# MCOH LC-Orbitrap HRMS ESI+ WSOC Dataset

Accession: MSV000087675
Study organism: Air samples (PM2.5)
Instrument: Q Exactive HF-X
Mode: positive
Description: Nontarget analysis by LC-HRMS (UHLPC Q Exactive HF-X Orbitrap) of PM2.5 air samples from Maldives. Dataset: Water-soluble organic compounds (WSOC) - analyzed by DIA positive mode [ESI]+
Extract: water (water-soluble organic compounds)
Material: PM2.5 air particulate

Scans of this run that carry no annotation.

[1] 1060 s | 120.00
53.039:173 55.055:407 58.029:205 58.065:315 59.049:522 59.073:214 65.039:559 67.054:340 69.070:179 79.059:335 81.077:244 91.059:418 93.074:234 95.053:150 98.988:999 100.079:451 105.071:173 118.086:172

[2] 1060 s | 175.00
51.023:310 53.039:292 55.055:299 62.929:332 63.023:677 65.039:792 79.059:401 81.077:282 91.059:402 93.074:302 95.053:404 105.046:323 121.028:553 121.040:332 133.028:444 135.044:602 149.023:986 163.039:999

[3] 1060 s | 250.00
55.055:647 57.070:687 65.039:470 67.054:619 69.070:533 79.059:732 81.077:831 83.093:427 91.059:999 93.074:419 95.090:928 105.071:424 109.101:548 121.101:441 135.117:439 149.023:908 149.133:639 231.211:657

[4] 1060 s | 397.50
55.055:154 57.070:185 59.061:999 67.054:120 69.070:162 71.086:117 73.047:102 79.059:137 81.077:135 89.066:147 91.060:169 95.090:110 105.071:90 109.101:90 114.091:165 133.086:111 299.062:78 385.178:187

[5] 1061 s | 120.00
53.039:141 55.055:311 58.029:187 58.065:263 59.049:474 59.073:189 65.039:483 67.054:285 69.070:170 79.059:287 81.077:211 91.059:362 93.074:182 95.053:154 98.988:999 100.079:384 105.071:151 118.086:149

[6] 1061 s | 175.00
51.023:360 53.039:322 55.055:315 62.929:300 63.023:718 65.039:836 79.059:361 83.093:305 91.059:376 93.074:280 95.053:438 105.046:299 121.029:523 121.040:343 133.028:416 135.044:578 149.023:999 163.039:908

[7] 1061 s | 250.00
55.055:630 57.070:600 65.039:506 67.054:563 69.070:525 79.059:670 81.077:732 83.093:426 91.059:999 93.074:383 95.090:843 105.071:358 109.101:500 121.101:393 135.117:381 149.023:867 149.133:536 231.211:498

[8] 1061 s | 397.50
55.055:152 57.070:191 59.061:999 67.054:116 69.070:161 71.086:129 73.047:78 79.059:157 81.077:127 89.066:159 91.059:159 95.090:120 96.085:90 105.071:89 109.101:94 114.091:161 133.086:132 385.178:176

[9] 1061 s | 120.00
53.039:160 55.055:320 58.029:171 58.065:305 59.049:548 59.073:208 65.039:503 67.054:311 69.070:165 79.059:298 81.077:204 91.059:369 93.074:163 95.054:152 98.988:999 100.079:361 105.071:142 118.086:144

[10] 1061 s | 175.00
51.023:281 53.039:277 55.055:279 62.929:323 63.023:613 65.039:733 79.059:325 83.093:305 91.059:354 95.054:396 105.046:296 121.029:547 121.040:313 133.028:444 135.044:600 138.993:394 149.023:999 163.039:959

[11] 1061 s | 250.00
55.055:655 57.070:675 65.039:545 67.054:631 69.070:591 79.059:680 81.077:832 83.093:431 91.059:999 93.074:400 95.090:897 105.071:387 109.101:558 121.101:422 135.117:431 149.023:945 149.133:556 231.211:538

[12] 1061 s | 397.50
55.055:177 57.070:232 59.061:999 67.054:144 69.070:197 71.086:147 79.059:174 81.077:148 89.066:171 91.060:199 95.090:126 96.085:100 105.071:110 109.101:94 114.091:200 133.086:146 149.024:96 385.178:196
